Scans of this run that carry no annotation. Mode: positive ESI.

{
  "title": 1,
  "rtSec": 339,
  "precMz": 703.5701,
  "msms": [[184.0729, 24], [185.0752, 1], [250.2520, 2], [251.2576, 1], [505.4804, 2], [505.5014, 1], [522.4873, 1], [523.4981, 4], [685.5494, 11], [703.5760, 100]]
}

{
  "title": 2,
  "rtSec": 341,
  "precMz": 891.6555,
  "msms": [[184.0726, 6], [327.2903, 3], [328.2915, 2], [611.3278, 2], [613.5195, 19], [614.5250, 100], [804.5576, 82], [806.5189, 2], [829.4979, 3], [833.5895, 2], [874.5552, 24]]
}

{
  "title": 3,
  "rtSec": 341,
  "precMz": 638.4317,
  "msms": [[88.1133, 9], [223.0513, 2], [241.0651, 2], [271.2008, 1], [279.1156, 3], [335.1788, 4], [397.0695, 1], [432.1739, 2], [453.1180, 4], [509.1862, 17], [565.2516, 17], [621.3111, 100], [638.4376, 51]]
}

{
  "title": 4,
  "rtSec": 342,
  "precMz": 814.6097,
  "msms": [[184.0733, 11], [756.5561, 100], [814.6082, 21]]
}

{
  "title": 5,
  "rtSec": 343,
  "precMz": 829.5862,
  "msms": [[184.0735, 8], [219.1701, 1], [552.5161, 1], [646.4896, 2], [646.5121, 1], [694.4905, 1], [756.5563, 18], [757.5601, 1], [757.5875, 1], [770.4781, 5], [780.5522, 1], [781.5570, 1], [803.5321, 1], [804.5378, 1], [804.5707, 1], [818.4697, 1], [829.5748, 100]]
}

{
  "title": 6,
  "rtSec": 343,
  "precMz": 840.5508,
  "msms": [[184.0719, 8], [185.0753, 2], [186.0767, 1], [756.5581, 1], [757.5569, 7], [781.5575, 13], [782.5636, 100]]
}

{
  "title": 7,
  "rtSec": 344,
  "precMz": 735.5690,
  "msms": [[184.0732, 1], [264.2661, 2], [265.2677, 2], [282.2810, 4], [283.2835, 4], [300.2881, 2], [301.2956, 1], [536.5002, 1], [537.5074, 6], [554.5181, 10], [555.5176, 54], [572.5215, 23], [573.5304, 100]]
}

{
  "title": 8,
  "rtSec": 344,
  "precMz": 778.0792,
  "msms": [[146.9807, 8], [184.0720, 7], [573.4841, 18], [595.4716, 74], [719.4642, 100], [756.5549, 6], [757.5623, 13], [758.5563, 3]]
}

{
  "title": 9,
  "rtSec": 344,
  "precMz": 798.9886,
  "msms": [[86.0981, 8], [149.0158, 11], [167.0324, 4], [184.0722, 100], [185.0773, 9], [391.2795, 44], [392.2899, 17], [496.3374, 39], [719.4792, 6], [756.5572, 36], [758.5562, 12], [778.5416, 36], [780.5750, 36]]
}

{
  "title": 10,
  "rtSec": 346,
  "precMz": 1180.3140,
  "msms": [[719.4664, 4], [743.4804, 2], [756.5529, 9], [767.4690, 2], [767.4875, 3], [778.5379, 58], [779.5178, 4], [779.5377, 3], [779.5632, 5], [780.5568, 7], [788.0275, 4], [788.5444, 9], [802.5425, 25], [803.5228, 2], [803.5750, 3], [804.5624, 11], [826.5411, 26], [1180.3175, 100]]
}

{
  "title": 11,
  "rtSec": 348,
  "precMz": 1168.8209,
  "msms": [[184.0729, 2], [703.5765, 3], [704.5849, 2], [719.4641, 4], [725.5623, 5], [726.5587, 4], [743.4634, 3], [756.5578, 29], [757.5675, 3], [778.5399, 61], [779.5425, 27], [780.5569, 29], [781.5608, 2], [802.5394, 29], [803.5456, 14], [830.5758, 3], [852.5579, 3], [1168.8185, 100]]
}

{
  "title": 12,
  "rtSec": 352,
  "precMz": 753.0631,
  "msms": [[146.9798, 1], [184.0720, 34], [542.4935, 13], [543.4964, 2], [595.4674, 1], [596.4856, 3], [619.4680, 9], [666.4843, 22], [667.5029, 3], [703.5778, 75], [704.5865, 3], [705.5692, 2], [725.5609, 100], [726.5588, 8], [726.5856, 6], [727.5711, 5], [743.4669, 15], [753.0523, 23]]
}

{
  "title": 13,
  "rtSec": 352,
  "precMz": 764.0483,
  "msms": [[184.0729, 62], [542.4919, 7], [579.5284, 4], [619.4694, 13], [622.4904, 5], [622.5191, 4], [623.4968, 18], [666.4872, 26], [703.5801, 76], [704.5851, 54], [705.5847, 27], [725.5596, 100], [726.5701, 10], [733.5583, 4], [734.0475, 10], [743.4514, 7], [743.4808, 6], [764.0522, 58]]
}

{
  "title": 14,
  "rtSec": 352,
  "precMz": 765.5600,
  "msms": [[184.0728, 15], [185.0760, 2], [542.4964, 2], [580.5406, 2], [621.4817, 1], [622.4899, 1], [624.5120, 3], [645.4800, 1], [666.4857, 5], [667.4937, 2], [703.5770, 8], [707.5416, 6], [725.5618, 19], [726.5638, 10], [727.5718, 1], [756.5654, 3], [757.5546, 2], [765.5632, 100]]
}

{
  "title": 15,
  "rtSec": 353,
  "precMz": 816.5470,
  "msms": [[184.0731, 17], [185.0768, 3], [621.4857, 3], [645.4841, 5], [647.5079, 4], [745.4756, 5], [757.5638, 4], [758.5642, 52], [769.4758, 7], [785.5437, 2], [802.5341, 4], [803.5408, 4], [804.5539, 43], [806.5759, 21], [807.5782, 43], [808.5819, 39], [809.5843, 13], [816.5529, 100]]
}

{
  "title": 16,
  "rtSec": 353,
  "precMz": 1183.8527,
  "msms": [[184.0723, 21], [744.5571, 12], [756.5615, 44], [757.5522, 18], [778.5406, 50], [779.5295, 17], [780.5637, 30], [781.5521, 20], [782.5758, 98], [783.5747, 49], [802.5434, 24], [803.5638, 14], [804.5530, 100], [805.5607, 50], [806.5703, 80], [807.5822, 45], [828.5615, 44], [829.5588, 48]]
}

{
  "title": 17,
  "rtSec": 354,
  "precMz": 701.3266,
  "msms": [[184.0726, 100], [415.3460, 15], [684.5034, 42]]
}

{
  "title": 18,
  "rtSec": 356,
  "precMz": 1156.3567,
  "msms": [[666.4813, 15], [667.4899, 5], [703.5797, 7], [704.5868, 4], [725.5638, 100], [726.5624, 43], [745.4802, 11], [778.5410, 16], [782.5709, 8], [783.5920, 8], [784.5510, 7], [804.5622, 71], [805.5631, 32], [806.5783, 12], [807.5724, 4], [828.5228, 6], [828.5654, 13], [830.5582, 5]]
}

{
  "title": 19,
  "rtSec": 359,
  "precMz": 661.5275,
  "msms": [[264.2684, 13], [280.2641, 4], [301.1407, 4], [429.3743, 2], [502.5021, 32], [520.5107, 99], [600.4728, 6], [643.5192, 16], [644.5518, 1], [659.4197, 1], [661.5325, 100]]
}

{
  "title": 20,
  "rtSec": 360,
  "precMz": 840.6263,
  "msms": [[184.0724, 11], [657.4883, 3], [781.4835, 4], [782.5735, 100]]
}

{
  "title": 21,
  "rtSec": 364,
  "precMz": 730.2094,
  "msms": [[125.0004, 2], [184.0730, 100], [185.0756, 11], [712.5851, 9], [728.3306, 2]]
}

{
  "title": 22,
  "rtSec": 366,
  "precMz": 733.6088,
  "msms": [[86.0971, 2], [125.0000, 4], [184.0730, 100], [185.0760, 33], [731.2209, 8]]
}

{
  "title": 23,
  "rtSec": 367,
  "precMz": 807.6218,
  "msms": [[86.0973, 5], [124.9997, 11], [184.0728, 100], [184.8575, 7], [184.9630, 5], [185.0748, 38], [496.3403, 4], [497.3436, 4], [624.5048, 3], [805.0046, 28]]
}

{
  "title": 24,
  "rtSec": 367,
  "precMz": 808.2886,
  "msms": [[86.0977, 3], [125.0001, 8], [184.0732, 100], [185.0759, 41], [186.0777, 20], [497.3461, 2], [806.0051, 11]]
}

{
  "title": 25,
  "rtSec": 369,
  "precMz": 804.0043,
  "msms": [[125.0028, 2], [184.0731, 69], [185.0751, 7], [186.0772, 1], [219.1773, 2], [496.3459, 2], [621.4853, 18], [645.5104, 1], [663.5557, 1], [717.5797, 2], [745.4851, 19], [758.5738, 9], [780.5442, 5], [780.5862, 2], [782.5697, 88], [783.5754, 100], [784.5785, 41], [785.5897, 4]]
}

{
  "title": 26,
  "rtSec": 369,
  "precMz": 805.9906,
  "msms": [[86.0970, 4], [124.9995, 9], [166.0625, 2], [184.0728, 100], [184.8557, 1], [184.9619, 4], [185.1680, 1], [478.3288, 3], [496.3413, 7], [550.3320, 4], [568.3440, 2], [623.5021, 3], [782.5710, 1], [804.0020, 21]]
}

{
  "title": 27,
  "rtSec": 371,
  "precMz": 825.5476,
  "msms": [[184.0720, 14], [185.0760, 2], [478.3215, 6], [478.3551, 4], [550.3359, 9], [623.5125, 1], [661.4341, 2], [697.4391, 2], [697.9252, 1], [739.5837, 1], [767.5881, 4], [780.5513, 1], [782.5795, 2], [783.5850, 5], [784.5963, 1], [806.5847, 1], [809.5219, 1], [825.5518, 100]]
}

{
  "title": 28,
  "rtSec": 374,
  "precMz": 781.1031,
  "msms": [[146.9807, 16], [184.0730, 68], [185.0760, 9], [186.0800, 5], [575.5062, 22], [576.5032, 14], [597.4849, 83], [598.4905, 59], [621.4921, 12], [721.4785, 88], [722.4870, 87], [745.4778, 12], [758.5725, 100], [759.5760, 60], [760.5774, 83], [761.5826, 53], [762.5848, 14]]
}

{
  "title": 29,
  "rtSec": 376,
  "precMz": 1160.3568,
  "msms": [[184.0717, 7], [597.4842, 3], [621.4863, 2], [721.4837, 7], [745.4796, 4], [758.5714, 57], [759.5535, 2], [759.5800, 4], [780.5475, 100], [781.5599, 13], [782.5701, 32], [783.5804, 2], [804.5538, 48], [805.5607, 6], [1160.3445, 33]]
}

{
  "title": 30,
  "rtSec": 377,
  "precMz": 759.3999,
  "msms": [[86.0974, 5], [124.9999, 10], [166.0630, 2], [184.0730, 100], [184.8572, 5], [184.9620, 6], [185.0751, 35], [496.3414, 4], [497.3456, 5], [503.3351, 2], [576.5089, 3], [757.1570, 18]]
}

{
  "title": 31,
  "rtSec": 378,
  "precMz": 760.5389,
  "msms": [[86.0973, 3], [125.0001, 8], [184.0732, 100], [185.0759, 58], [186.0777, 35], [497.3444, 3], [498.3471, 3], [577.5134, 2], [758.1573, 14]]
}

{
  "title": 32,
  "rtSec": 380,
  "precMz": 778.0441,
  "msms": [[184.0713, 7], [443.2537, 2], [478.3283, 4], [478.3463, 3], [479.3373, 4], [490.3005, 2], [502.3248, 7], [502.3501, 2], [503.3430, 4], [575.5096, 4], [576.5060, 3], [623.5024, 30], [649.9287, 3], [737.4294, 1], [747.5836, 3], [748.5732, 1], [759.5412, 1], [778.0483, 100]]
}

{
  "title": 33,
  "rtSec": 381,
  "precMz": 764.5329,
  "msms": [[253.2544, 1], [327.2903, 2], [340.2868, 1], [579.5372, 100], [623.5062, 86], [764.5350, 76]]
}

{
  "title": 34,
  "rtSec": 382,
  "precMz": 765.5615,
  "msms": [[579.5375, 11], [580.5408, 100], [623.5034, 7], [624.5099, 77]]
}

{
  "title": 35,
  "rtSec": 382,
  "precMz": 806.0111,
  "msms": [[124.9991, 1], [146.9812, 2], [184.0734, 61], [185.0763, 4], [601.5263, 4], [623.5036, 22], [747.4961, 27], [784.5916, 78], [785.5955, 100], [786.6005, 41], [787.6043, 1], [804.0192, 2]]
}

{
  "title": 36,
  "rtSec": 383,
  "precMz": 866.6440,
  "msms": [[184.0730, 10], [808.5908, 100], [866.6396, 38]]
}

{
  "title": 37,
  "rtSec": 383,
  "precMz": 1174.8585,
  "msms": [[184.0734, 7], [746.5839, 14], [747.5285, 2], [747.5776, 6], [758.5792, 18], [759.5818, 8], [780.5563, 26], [781.5422, 3], [781.5717, 9], [783.5768, 3], [784.5859, 100], [785.5955, 28], [806.5741, 47], [807.5732, 30], [808.5801, 3], [808.6084, 3], [809.5997, 2], [1174.8677, 36]]
}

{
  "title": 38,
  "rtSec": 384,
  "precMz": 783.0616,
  "msms": [[86.0967, 1], [124.9992, 3], [184.0730, 100], [185.0756, 7], [721.4678, 1], [758.5797, 8], [759.5722, 7], [780.0891, 1], [780.5567, 9], [781.5577, 5], [783.0733, 3]]
}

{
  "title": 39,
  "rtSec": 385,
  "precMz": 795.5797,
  "msms": [[184.0727, 15], [194.0582, 2], [600.5130, 1], [601.5229, 3], [602.5307, 2], [623.5055, 10], [624.5096, 1], [625.5288, 1], [626.5247, 7], [654.5553, 2], [747.4967, 14], [782.5652, 1], [783.5806, 1], [784.5896, 100], [785.5948, 9], [786.5984, 2], [787.6047, 1], [795.5776, 58]]
}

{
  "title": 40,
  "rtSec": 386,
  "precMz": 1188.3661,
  "msms": [[184.0729, 9], [623.4913, 2], [624.5013, 2], [747.4989, 6], [748.5068, 4], [749.5015, 2], [772.5753, 1], [780.5544, 1], [783.5717, 2], [784.5859, 100], [785.5837, 63], [786.5966, 16], [806.5688, 87], [807.5761, 80], [808.5820, 46], [809.5927, 3], [834.6049, 1], [1188.3701, 55]]
}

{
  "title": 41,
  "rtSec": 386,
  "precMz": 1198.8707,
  "msms": [[184.0715, 2], [623.5077, 4], [624.5001, 2], [747.4899, 9], [748.4985, 4], [784.5942, 14], [785.5848, 3], [796.5775, 1], [806.5695, 92], [807.5743, 43], [808.5829, 6], [808.6170, 1], [828.5615, 1], [830.5623, 5], [831.5963, 1], [1195.0316, 2], [1198.8607, 100]]
}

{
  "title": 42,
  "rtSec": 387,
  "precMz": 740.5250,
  "msms": [[313.2757, 10], [599.5073, 100], [740.5281, 66]]
}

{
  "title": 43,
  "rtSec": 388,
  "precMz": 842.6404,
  "msms": [[184.0735, 10], [784.5905, 100], [842.6415, 24]]
}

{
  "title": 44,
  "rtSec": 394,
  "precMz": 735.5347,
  "msms": [[86.0969, 3], [124.9994, 7], [184.0724, 100], [185.0751, 49], [479.3331, 2], [496.3385, 4], [497.3444, 4], [552.5054, 2], [733.2310, 13]]
}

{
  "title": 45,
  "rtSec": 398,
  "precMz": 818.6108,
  "msms": [[184.0733, 21], [760.5894, 79], [818.6133, 100]]
}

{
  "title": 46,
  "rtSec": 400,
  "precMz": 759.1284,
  "msms": [[124.9981, 3], [184.0729, 100], [185.0769, 11], [757.5588, 3]]
}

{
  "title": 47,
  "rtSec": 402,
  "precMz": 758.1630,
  "msms": [[124.9968, 2], [184.0720, 100], [185.0771, 4]]
}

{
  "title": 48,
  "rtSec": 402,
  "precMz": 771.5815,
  "msms": [[146.9805, 1], [184.0729, 27], [185.0746, 2], [504.3466, 1], [577.5237, 3], [578.5196, 1], [599.5021, 12], [723.4930, 16], [724.5026, 2], [760.5878, 100], [761.5909, 10]]
}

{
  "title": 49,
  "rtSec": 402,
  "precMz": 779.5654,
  "msms": [[184.0710, 1], [478.2570, 1], [478.3319, 10], [504.3483, 13], [523.3207, 1], [577.5156, 6], [580.5381, 1], [594.5784, 1], [638.4355, 3], [640.2797, 1], [651.4387, 5], [666.2872, 2], [720.5280, 1], [739.4453, 2], [760.5980, 4], [761.6041, 1], [777.0680, 1], [779.5622, 100]]
}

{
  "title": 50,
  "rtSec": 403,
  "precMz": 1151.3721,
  "msms": [[184.0717, 6], [599.5135, 1], [723.4897, 7], [760.5885, 77], [761.5895, 10], [782.5706, 100], [783.5697, 9], [1151.3737, 25]]
}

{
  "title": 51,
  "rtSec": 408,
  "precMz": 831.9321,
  "msms": [[146.9805, 1], [184.0733, 33], [185.0782, 2], [341.3062, 1], [627.5319, 3], [627.5581, 2], [649.5171, 54], [772.4986, 1], [773.5089, 64], [786.6045, 24], [810.6024, 93], [811.6090, 100], [812.6136, 21], [829.9446, 1]]
}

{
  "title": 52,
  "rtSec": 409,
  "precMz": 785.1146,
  "msms": [[125.0015, 3], [184.0727, 100], [185.0785, 9], [724.5120, 5], [760.5817, 8], [761.5831, 7], [761.6191, 5], [782.1209, 2], [782.5875, 8], [783.5704, 5], [783.5983, 2]]
}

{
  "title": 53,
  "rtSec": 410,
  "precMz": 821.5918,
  "msms": [[184.0726, 25], [185.0765, 2], [526.3277, 1], [627.5361, 2], [649.5211, 13], [650.5308, 1], [652.5414, 3], [773.5128, 14], [774.5126, 2], [786.5957, 1], [808.5851, 3], [809.5820, 2], [810.6018, 100], [811.6081, 11], [812.6099, 5], [813.6095, 3], [814.6174, 1]]
}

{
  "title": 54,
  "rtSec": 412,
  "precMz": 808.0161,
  "msms": [[124.9972, 1], [146.9830, 1], [184.0731, 47], [185.0761, 6], [603.5471, 2], [625.5185, 13], [749.5142, 17], [786.6058, 79], [787.6075, 100], [788.6094, 32]]
}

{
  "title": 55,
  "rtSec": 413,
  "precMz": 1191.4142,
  "msms": [[184.0733, 7], [749.5103, 2], [750.5044, 2], [786.6017, 100], [787.6038, 34], [788.6099, 6], [808.5843, 36], [809.5878, 32], [810.6010, 50], [811.5996, 3]]
}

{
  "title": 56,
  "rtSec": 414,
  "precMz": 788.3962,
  "msms": [[86.0967, 3], [124.9990, 7], [184.0720, 100], [185.0748, 50], [186.0766, 25], [525.3751, 2], [526.3798, 2], [786.0957, 12]]
}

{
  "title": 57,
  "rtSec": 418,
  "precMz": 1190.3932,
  "msms": [[184.0735, 7], [760.5794, 9], [774.6068, 18], [782.5825, 6], [786.6063, 96], [787.6088, 13], [796.5989, 7], [797.5712, 4], [797.6064, 4], [808.5896, 92], [809.5881, 12], [809.6235, 4], [810.5958, 5], [812.6129, 5], [812.6429, 4], [814.6380, 4], [834.5982, 11], [1190.3760, 100]]
}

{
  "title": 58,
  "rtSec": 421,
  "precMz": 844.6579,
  "msms": [[184.0731, 10], [786.6053, 100], [844.6480, 44]]
}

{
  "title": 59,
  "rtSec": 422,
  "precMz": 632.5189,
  "msms": [[147.1203, 2], [163.1496, 3], [173.1292, 3], [243.2133, 8], [259.2090, 3], [261.2198, 10], [263.2408, 2], [311.2646, 8], [333.2520, 3], [335.2582, 37], [337.2759, 100], [339.2878, 3], [469.3636, 2], [523.4639, 4], [531.4215, 4], [541.4825, 2], [597.4927, 37], [615.5021, 69]]
}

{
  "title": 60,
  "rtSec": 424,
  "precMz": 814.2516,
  "msms": [[124.9993, 5], [184.0727, 100], [185.0758, 37], [186.0772, 13], [812.0259, 8]]
}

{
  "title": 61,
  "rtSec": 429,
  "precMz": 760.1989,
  "msms": [[125.0001, 2], [184.0728, 100], [185.0758, 7], [742.6304, 2]]
}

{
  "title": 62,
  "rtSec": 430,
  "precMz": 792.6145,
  "msms": [[184.0723, 13], [185.0763, 2], [186.0769, 1], [601.5169, 1], [607.5316, 1], [607.5702, 4], [651.5316, 4], [725.5093, 1], [733.5027, 1], [733.5355, 1], [733.5844, 1], [734.6078, 1], [762.6070, 11], [763.5316, 2], [784.5856, 13], [785.5817, 1], [785.5969, 1], [792.6203, 100]]
}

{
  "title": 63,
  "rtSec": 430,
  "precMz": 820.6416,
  "msms": [[184.0726, 19], [762.6030, 100], [820.6296, 89]]
}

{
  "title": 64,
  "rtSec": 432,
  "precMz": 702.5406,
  "msms": [[135.1168, 1], [219.2128, 1], [266.2854, 1], [279.2666, 1], [311.2576, 8], [313.2742, 8], [339.2903, 31], [364.2614, 13], [390.2808, 4], [392.2953, 5], [434.2832, 1], [462.2957, 2], [561.5291, 16], [667.4963, 1], [684.5397, 1], [702.5481, 100]]
}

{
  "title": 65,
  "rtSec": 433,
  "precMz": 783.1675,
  "msms": [[146.9860, 4], [184.0712, 100], [185.0771, 15], [355.3331, 4], [600.4985, 10], [641.5677, 8], [642.5531, 56], [642.5966, 5], [724.4881, 9], [724.5639, 10], [762.5776, 7]]
}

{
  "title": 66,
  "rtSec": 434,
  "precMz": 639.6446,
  "msms": [[88.1130, 19], [264.2687, 8], [282.2660, 1], [516.5024, 2], [534.5308, 22], [534.5643, 1], [552.5406, 7], [566.2520, 5], [622.3146, 17], [622.3424, 7], [639.6464, 100]]
}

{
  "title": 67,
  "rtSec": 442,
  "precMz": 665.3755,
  "msms": [[159.0778, 4], [177.0914, 3], [215.1418, 9], [241.0630, 3], [259.0727, 4], [271.2020, 6], [279.1132, 5], [297.1218, 3], [305.0290, 3], [335.1778, 4], [353.1844, 3], [361.0989, 5], [511.2049, 8], [567.2668, 42], [605.3208, 28], [623.3271, 100], [648.5662, 3], [665.3771, 53]]
}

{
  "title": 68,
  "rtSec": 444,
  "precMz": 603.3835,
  "msms": [[213.0857, 19], [213.1449, 8], [264.2669, 100], [265.2731, 65], [279.1141, 8], [282.2955, 13], [369.3383, 14], [370.3575, 4], [543.1289, 4], [573.5938, 18]]
}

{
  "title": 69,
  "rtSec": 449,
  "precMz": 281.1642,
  "msms": [[94.0358, 2], [121.0289, 4], [122.0327, 3], [123.0302, 3], [149.0221, 58], [150.0254, 73], [151.0276, 100], [205.0828, 3], [205.0918, 2], [206.0885, 7], [207.0923, 15], [281.1656, 23]]
}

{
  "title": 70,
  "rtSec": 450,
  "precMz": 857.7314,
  "msms": [[184.0724, 11], [674.5267, 4], [762.5034, 1], [797.6456, 2], [798.5357, 3], [799.6713, 100], [801.6236, 1], [821.6642, 2], [857.7214, 26]]
}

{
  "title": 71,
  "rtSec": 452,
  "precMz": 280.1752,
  "msms": [[93.0340, 1], [121.0276, 5], [122.0313, 4], [149.0231, 100], [150.0265, 98], [205.0857, 7], [206.0895, 17]]
}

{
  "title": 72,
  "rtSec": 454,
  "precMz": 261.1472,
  "msms": [[59.0642, 11], [81.0687, 17], [98.9731, 100], [98.9800, 33], [99.9776, 40], [138.0561, 17], [140.0040, 22], [141.0070, 17], [158.9999, 12], [159.0346, 6], [160.0049, 36], [160.0311, 18]]
}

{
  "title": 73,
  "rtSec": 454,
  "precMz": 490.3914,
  "msms": [[55.0566, 2], [83.0896, 2], [88.1087, 2], [100.1108, 37], [149.0233, 6], [391.2842, 8], [473.2659, 7], [473.3989, 12], [490.3935, 100]]
}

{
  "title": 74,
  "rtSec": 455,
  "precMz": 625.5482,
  "msms": [[59.0604, 4], [88.1115, 2], [496.2899, 1], [534.5112, 2], [608.5806, 3], [625.5432, 100]]
}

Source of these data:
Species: Mus musculus
Study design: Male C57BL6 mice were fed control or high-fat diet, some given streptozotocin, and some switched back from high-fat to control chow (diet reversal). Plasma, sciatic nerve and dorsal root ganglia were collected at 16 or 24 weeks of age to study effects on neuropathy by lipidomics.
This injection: strain: C57BL/6; time: 24 weeks of age; material: plasma; treatment: high-fat diet, diet reversed to control
Dataset: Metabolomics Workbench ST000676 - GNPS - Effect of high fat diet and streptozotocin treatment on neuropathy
